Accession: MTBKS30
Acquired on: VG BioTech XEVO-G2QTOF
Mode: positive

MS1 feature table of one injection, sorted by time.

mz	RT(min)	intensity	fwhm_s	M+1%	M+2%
661.396	5.05	7.5e2	1	-	-
149.132	5.05	6.5e2	3	-	-
359.188	5.05	6.0e2	2	-	-
735.311	5.05	8.3e2	1	-	-
453.264	5.05	1.2e3	3	-	-
170.088	5.05	5.8e2	1	-	-
590.280	5.06	1.5e3	3	28	-
344.147	5.06	7.0e2	1	-	-
552.234	5.06	7.6e2	1	-	-
407.258	5.06	7.2e2	4	-	-
284.131	5.06	6.5e2	1	-	-
404.186	5.06	6.2e2	3	-	-
592.296	5.06	2.1e3	3	-	-
794.351	5.06	8.5e2	1	-	-
574.290	5.06	7.8e2	1	-	-
435.252	5.07	1.5e3	3	22	-
417.243	5.07	6.7e2	1	-	-
405.278	5.07	1.4e3	3	-	-
569.235	5.07	6.9e2	2	-	-
591.289	5.07	6.0e2	1	-	-
535.222	5.07	9.9e2	1	27	-
417.246	5.07	7.4e2	1	-	-
738.339	5.07	7.1e2	1	-	-
549.218	5.07	1.1e3	4	-	-
593.299	5.07	7.9e2	3	-	-
621.360	5.07	7.1e2	1	-	-
594.307	5.07	5.6e2	2	-	-
424.296	5.08	8.7e2	3	-	-
451.247	5.08	6.1e2	2	-	-
599.213	5.08	1.5e3	3	-	-
665.313	5.08	6.4e2	1	-	-
549.212	5.08	9.2e2	1	-	-
469.259	5.08	7.3e2	2	-	-
177.055	5.08	7.4e2	2	-	-
531.207	5.09	8.1e2	2	-	-
435.256	5.09	6.6e2	0	-	-
647.303	5.09	7.4e2	2	-	-
442.304	5.09	1.0e3	3	-	-
203.179	5.09	1.0e3	2	-	-
624.279	5.09	9.4e2	1	-	-
794.349	5.09	5.5e2	1	-	-
568.234	5.10	6.9e2	2	-	-
195.138	5.10	6.8e2	2	-	-
607.144	5.10	6.3e2	2	-	-
721.340	5.10	6.3e2	2	-	-
249.147	5.10	5.9e2	1	-	-
794.359	5.10	8.6e2	1	-	-
740.351	5.10	1.2e3	3	-	-
149.132	5.10	7.4e2	3	-	-
805.329	5.11	6.6e2	2	-	-
574.285	5.11	9.0e2	3	-	-
737.333	5.11	2.1e3	6	-	-
219.175	5.12	1.0e3	9	24	-
201.164	5.12	1.6e3	6	-	-
405.270	5.12	5.5e2	1	-	-
231.051	5.12	6.0e2	2	-	-
705.356	5.13	8.2e2	1	-	-
458.304	5.13	7.6e2	1	-	-
421.275	5.14	1.1e3	2	-	-
440.289	5.14	1.4e3	3	-	-
425.303	5.14	1.5e3	3	-	-
405.278	5.14	7.6e2	2	-	-
365.142	5.14	1.7e3	3	-	-
203.180	5.14	9.6e2	3	-	-
753.343	5.14	6.1e2	1	-	-
407.294	5.15	5.6e2	3	-	-
440.282	5.15	1.2e3	1	-	-
705.348	5.15	1.4e3	1	44	-
421.269	5.15	1.0e3	2	-	-
442.306	5.15	9.4e2	3	-	-
467.238	5.15	6.2e2	7	-	-
723.363	5.15	5.8e2	2	-	-
783.379	5.15	5.7e2	1	-	-
267.176	5.15	6.6e2	1	-	-
691.374	5.15	7.3e2	1	-	-
517.319	5.16	5.6e2	3	-	-
705.336	5.16	8.0e2	1	-	-
453.262	5.16	7.4e2	2	-	-
705.359	5.17	7.6e2	1	-	-
549.212	5.17	8.9e2	1	-	-
458.300	5.17	7.1e2	1	-	-
439.289	5.18	1.5e3	1	-	-
574.263	5.18	7.1e2	1	-	-
576.305	5.18	5.7e2	2	-	-
1364.055	5.18	1.2e3	3	179	-
1023.289	5.19	1.8e3	3	-	-
1365.385	5.19	1.2e3	4	13	-
201.163	5.19	1.2e3	3	18	-
541.211	5.19	7.2e2	2	-	-
441.293	5.19	7.8e2	3	34	-
1364.722	5.19	2.0e3	3	35	-
1024.788	5.19	5.5e2	2	-	-
149.132	5.20	1.5e3	3	-	-
567.227	5.20	1.3e3	4	-	-
464.249	5.23	9.7e2	1	-	-
1364.715	5.23	1.4e3	1	-	-
107.085	5.23	9.0e2	3	-	-
433.234	5.23	7.0e2	2	-	-
595.252	5.23	6.1e2	0	-	-
787.295	5.23	6.0e2	2	-	-
135.118	5.23	1.4e3	2	-	-
449.227	5.23	7.9e2	3	-	-
1364.036	5.23	6.3e2	2	-	-
1023.522	5.23	8.9e2	1	42	-
606.268	5.23	5.5e2	1	-	-
1213.556	5.24	1.2e3	2	51	-
451.251	5.24	9.2e2	2	-	-
365.141	5.24	7.7e2	3	-	-
572.283	5.24	1.1e3	1	-	-
1365.061	5.24	8.0e2	1	-	-
609.804	5.24	7.8e2	1	-	-
874.347	5.24	6.3e2	1	-	-
868.419	5.24	5.6e2	1	-	-
135.116	5.24	1.5e3	5	-	-
1214.041	5.24	1.2e3	1	-	-
1056.486	5.24	1.1e3	2	-	-
487.269	5.24	1.4e3	1	-	-
286.638	5.24	9.3e2	2	-	-
485.181	5.24	8.0e2	3	-	-
912.927	5.24	6.0e2	1	-	-
1195.536	5.24	5.9e2	1	91	-
217.123	5.24	5.6e2	2	-	-
277.632	5.24	1.2e3	4	38	-
1023.544	5.24	1.0e3	1	-	-
912.942	5.24	6.4e2	1	-	-
111.020	5.24	1.0e3	13	-	-
543.236	5.24	5.5e2	2	-	-
433.241	5.25	6.4e2	2	-	-
911.931	5.25	9.9e2	2	-	-
1195.554	5.25	6.4e2	1	115	75
1218.602	5.25	6.0e2	1	-	-
1115.547	5.25	9.6e2	1	-	-
1057.501	5.25	8.2e2	1	-	-
593.283	5.25	1.9e3	3	-	-
433.234	5.25	6.5e2	1	-	-
405.192	5.25	6.1e2	2	-	-
173.095	5.25	5.5e2	1	-	-
295.642	5.25	7.4e2	2	-	-
911.918	5.25	5.8e2	1	-	-
900.903	5.26	8.5e2	2	-	-
1212.046	5.26	8.0e2	1	-	-
1212.521	5.26	7.2e2	1	-	-
1092.518	5.26	1.2e3	1	53	40
1204.572	5.26	8.8e2	1	-	-
1204.038	5.26	1.2e3	1	126	-
1213.047	5.26	1.0e3	2	-	-
485.186	5.26	6.1e2	1	-	-
1208.508	5.26	1.1e3	0	-	-
1104.599	5.26	8.6e2	3	-	-
1104.851	5.26	7.5e2	2	-	-
1212.566	5.26	6.9e2	1	-	-
874.339	5.26	6.1e2	1	57	-
1192.515	5.26	1.9e3	1	-	-
572.259	5.26	1.0e3	1	-	-
284.173	5.26	8.6e2	5	-	-
900.403	5.26	7.4e2	1	-	-
550.326	5.27	7.2e2	1	-	-
1212.537	5.27	1.0e3	1	75	-
1208.512	5.27	2.0e3	1	-	-
265.158	5.27	1.5e3	7	26	-
1193.519	5.27	1.0e3	2	47	-
593.289	5.27	7.6e2	1	40	-
908.901	5.27	6.4e2	1	81	-
488.272	5.27	6.4e2	1	-	-
550.217	5.27	6.0e2	1	-	-
235.170	5.27	5.6e2	2	-	-
568.230	5.28	2.1e3	3	-	-
611.307	5.28	6.7e2	1	-	-
1071.508	5.28	6.5e2	0	-	-
1128.549	5.28	6.1e2	3	-	-
531.206	5.28	1.1e3	3	28	-
143.106	5.28	6.6e2	2	-	-
1089.511	5.28	6.4e2	2	81	33
201.160	5.28	8.0e2	1	-	-
470.264	5.28	5.6e2	1	-	-
1185.473	5.28	1.2e3	1	-	-
1053.484	5.28	1.2e3	3	81	-
513.195	5.28	6.1e2	2	-	-
1089.493	5.28	6.0e2	2	-	-
381.135	5.28	1.8e3	3	-	-
483.221	5.28	1.3e3	3	-	-
1190.485	5.28	6.0e2	1	-	-
1185.445	5.29	1.5e3	1	-	-
483.212	5.29	8.0e2	1	-	-
1203.492	5.29	5.7e2	0	-	-
433.236	5.29	1.5e3	3	-	-
938.495	5.29	1.0e3	1	55	-
219.175	5.29	8.8e2	5	-	-
1051.489	5.29	8.2e2	1	57	-
449.230	5.29	8.1e2	1	-	-
1169.453	5.29	5.6e2	2	-	-
938.535	5.29	9.7e2	2	-	-
452.250	5.29	1.3e3	3	-	-
1105.497	5.29	1.6e3	2	61	22
1051.460	5.29	1.3e3	1	61	-
433.243	5.29	1.0e3	2	-	-
1085.470	5.29	8.2e2	1	-	-
487.271	5.30	7.3e2	1	-	-
1187.447	5.30	7.3e2	1	-	-
1183.456	5.30	6.1e2	1	-	-
